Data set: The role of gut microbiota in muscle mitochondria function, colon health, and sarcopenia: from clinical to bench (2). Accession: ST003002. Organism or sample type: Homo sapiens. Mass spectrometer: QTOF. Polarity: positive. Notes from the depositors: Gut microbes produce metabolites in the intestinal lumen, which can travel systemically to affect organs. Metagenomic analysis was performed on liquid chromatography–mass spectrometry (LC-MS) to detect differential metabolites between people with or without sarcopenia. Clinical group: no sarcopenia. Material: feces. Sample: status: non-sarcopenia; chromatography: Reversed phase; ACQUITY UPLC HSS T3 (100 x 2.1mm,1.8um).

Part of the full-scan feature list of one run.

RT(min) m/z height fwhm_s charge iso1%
0.68 119.118 1.9e3 2 - -
0.69 262.978 3.3e3 2 1 18
0.70 136.940 3.0e3 3 - -
0.71 278.952 1.3e4 2 1 14
0.71 376.929 7.0e3 2 1 15
0.71 360.955 3.6e3 2 - -
0.78 203.087 1.3e4 2 - -
0.78 184.073 4.4e3 1 - -
0.78 125.001 2.0e3 1 - -
0.79 104.108 2.6e4 2 1 5
0.79 132.138 2.7e3 3 - -
0.79 116.107 1.9e3 3 - -
0.80 165.131 1.2e4 4 1 6
0.81 261.204 1.5e4 2 1 9
0.81 146.154 8.0e3 2 - -
0.82 146.118 6.1e4 6 1 4
0.83 130.110 1.1e6 5 1 3
0.83 94.066 1.6e5 3 1 4
0.83 267.157 7.6e4 3 1 8
0.83 157.098 4.0e4 3 1 5
0.83 71.061 3.3e4 6 - -
0.83 273.204 2.9e4 3 1 8
0.83 85.052 1.9e4 6 - -
0.83 88.088 1.9e4 6 - -
0.83 286.199 1.5e4 3 - -
0.83 113.082 1.3e4 6 - -
0.83 132.102 1.0e4 5 1 5
0.83 144.102 6.9e3 3 1 8
0.83 68.025 3.1e3 6 - -
0.83 79.042 2.2e3 2 - -
0.83 152.071 1.9e3 3 - -
0.83 145.134 7.0e3 3 - -
0.83 138.055 4.5e3 4 - -
0.83 141.066 3.9e3 3 - -
0.83 123.055 2.3e3 3 - -
0.84 176.129 1.2e4 3 1 7
0.85 160.134 9.2e4 3 1 5
0.85 84.081 5.1e3 3 - -
0.85 287.219 5.0e3 2 - -
0.85 305.230 3.4e3 2 - -
0.85 158.118 2.3e3 2 - -
0.85 198.149 2.2e3 2 - -
0.86 289.235 7.5e3 2 1 10
0.86 186.087 2.9e3 2 - -
0.89 239.026 1.6e5 4 1 12
0.89 161.012 4.3e4 3 1 11
0.89 381.038 2.6e4 2 1 26
0.89 90.007 1.6e4 6 - -
0.89 129.013 1.3e4 5 - -
0.89 303.023 7.2e3 3 1 30
0.89 82.495 6.8e3 5 - -
0.89 397.015 5.9e3 2 1 22
0.89 319.001 5.1e3 2 1 17
0.89 145.988 4.3e3 5 1 17
0.89 91.005 3.5e3 5 - -
0.89 130.012 3.5e3 6 - -
0.89 82.997 2.9e3 5 - -
0.89 129.514 2.7e3 5 - -
0.89 90.507 2.3e3 6 - -
0.89 74.983 1.9e3 6 - -
0.90 255.004 6.3e4 5 1 4
0.90 176.989 3.9e4 5 1 3
0.90 98.975 7.9e3 6 - -
0.90 86.097 7.4e3 3 - -
0.90 121.502 5.6e3 6 - -
0.90 243.017 2.1e3 4 1 14
0.90 258.994 1.7e3 5 - -
0.91 188.176 2.4e3 3 - -
0.92 104.107 2.1e3 5 - -
0.93 101.004 3.9e3 6 - -
0.93 63.999 2.6e3 7 - -
0.94 146.118 7.3e4 3 1 4
0.94 137.002 3.2e3 6 - -
0.94 90.483 2.9e3 6 - -
0.94 87.044 2.8e3 3 - -
0.95 79.022 4.2e5 7 1 1
0.95 132.102 1.3e4 3 1 5
0.95 72.081 1.0e4 3 - -
0.95 97.995 8.6e3 6 - -
0.95 58.988 2.7e3 6 - -
0.95 132.138 2.6e3 2 - -
0.95 98.097 2.0e3 2 - -
0.95 159.149 1.7e3 3 - -
0.96 251.974 4.4e3 3 1 9
0.96 192.962 2.1e3 3 - -
0.98 322.206 5.6e3 8 - -
0.98 141.066 4.5e3 2 - -
0.98 123.055 3.2e3 2 - -
0.98 295.187 4.8e3 8 1 13
0.99 160.134 9.2e4 3 1 5
0.99 68.025 6.2e3 5 - -
0.99 195.161 1.7e3 3 - -
1.00 130.110 2.2e6 5 1 4
1.00 71.061 8.3e4 4 1 2
1.00 88.088 6.0e4 4 1 2
1.00 85.052 5.2e4 4 1 2
1.00 113.083 3.9e4 4 1 3
1.00 312.122 8.4e3 3 1 14
1.00 152.091 2.9e3 3 - -
1.00 60.056 2.7e3 5 - -
1.01 146.155 1.1e4 2 1 9
1.02 179.147 2.9e3 3 - -
1.03 176.129 1.0e4 2 1 7
1.03 145.134 4.5e4 2 1 6
1.03 86.097 2.1e4 2 1 4
1.03 128.107 5.2e3 2 1 9
1.03 149.107 3.9e3 3 - -
1.07 255.003 1.2e4 4 1 6
1.07 239.025 4.2e3 5 1 20
1.07 97.995 3.3e3 5 - -
1.08 79.022 2.3e5 5 1 1
1.08 101.004 2.0e3 5 - -
1.08 176.989 8.1e3 6 - -
1.09 151.123 2.3e3 4 - -
1.10 125.107 8.1e3 4 1 9
1.11 198.149 2.5e3 3 - -
1.12 230.187 6.1e3 3 1 10
1.12 289.235 1.5e4 2 1 8
1.12 116.071 3.7e3 2 - -
1.12 219.134 3.6e3 3 1 10
1.13 137.046 4.1e3 3 - -
1.13 182.081 2.4e3 3 - -
1.13 124.039 2.2e3 2 - -
1.14 200.103 3.8e3 4 1 9
1.14 180.102 3.3e3 4 1 11
1.15 292.150 2.7e3 3 - -
1.15 233.149 2.0e3 4 - -
1.15 229.119 1.8e3 3 - -
1.16 146.118 8.1e3 33 1 7
1.16 251.974 2.6e3 5 - -
1.17 153.035 1.6e4 3 1 7
1.17 125.040 6.2e3 3 - -
1.17 97.045 3.0e3 3 - -
1.17 170.062 2.1e3 3 - -
1.19 159.150 3.3e5 4 1 6
1.19 142.123 1.8e4 4 1 8
1.19 181.132 2.1e3 4 - -
1.19 103.123 1.9e3 4 - -
1.20 86.097 8.0e4 4 1 3
1.20 132.102 3.5e4 3 1 4
1.21 230.114 1.0e4 5 1 8
1.22 158.081 2.6e3 3 - -
1.24 142.098 4.2e4 4 1 5
1.24 72.081 3.4e3 5 - -
1.24 161.009 2.5e3 9 - -
1.25 166.073 9.1e3 4 1 7
1.25 174.124 8.7e3 5 1 6
1.25 240.087 4.6e3 4 1 14
1.29 137.046 1.5e4 3 - -
1.29 189.043 4.4e3 4 - -
1.29 291.070 2.2e3 3 - -
1.30 121.065 7.7e3 5 1 7
1.31 156.114 3.2e3 5 - -
1.32 152.057 2.7e3 4 - -
1.32 203.139 2.6e3 5 1 13
1.33 244.202 3.2e3 5 1 14
1.34 284.149 3.9e3 5 - -
1.37 212.103 5.0e3 7 1 11
1.41 922.010 1.8e5 258 - -
1.41 123.055 1.7e3 4 - -
1.43 217.155 4.4e3 8 1 11
1.43 86.061 2.5e3 5 - -
1.44 137.046 7.1e3 5 - -
1.45 923.011 2.0e4 218 - -
1.45 225.121 5.2e3 5 1 12
1.46 203.139 5.5e3 5 1 11
1.46 185.129 4.5e3 5 1 10
1.47 299.171 4.0e3 6 1 14
1.47 182.067 3.3e3 5 - -
1.49 434.188 6.4e3 5 1 14
1.50 152.057 6.9e3 5 1 7
1.55 217.191 3.3e3 5 1 10
1.55 302.207 2.0e3 6 1 18
1.58 124.024 2.7e3 97 - -
1.60 101.950 2.0e3 132 - -
1.64 98.976 4.9e4 129 - -
1.65 214.987 2.7e3 59 - -
1.66 140.002 5.4e3 135 - -
1.66 72.938 3.3e3 71 - -
1.67 155.975 4.6e3 82 - -
1.67 173.961 1.1e4 62 - -
1.68 114.948 7.1e3 65 - -
1.68 158.997 3.3e3 90 - -
1.71 268.104 9.8e3 3 1 10
1.71 172.097 4.6e3 4 1 9
1.71 224.103 3.7e3 5 1 13
1.71 212.090 2.2e3 4 - -
1.71 203.139 4.8e3 6 1 12
1.71 160.076 3.4e3 5 1 12
1.71 170.997 3.4e3 4 - -
1.71 206.093 2.0e3 4 - -
1.72 189.124 1.9e3 5 - -
1.73 219.134 2.1e3 6 1 19
1.73 285.155 2.1e3 5 1 15
1.74 233.150 4.4e3 5 1 11
1.74 203.059 1.9e3 4 - -
1.75 191.081 2.0e3 4 - -
1.75 213.134 1.8e3 5 - -
1.76 306.166 6.9e3 4 1 11
1.76 298.187 1.9e3 4 1 18
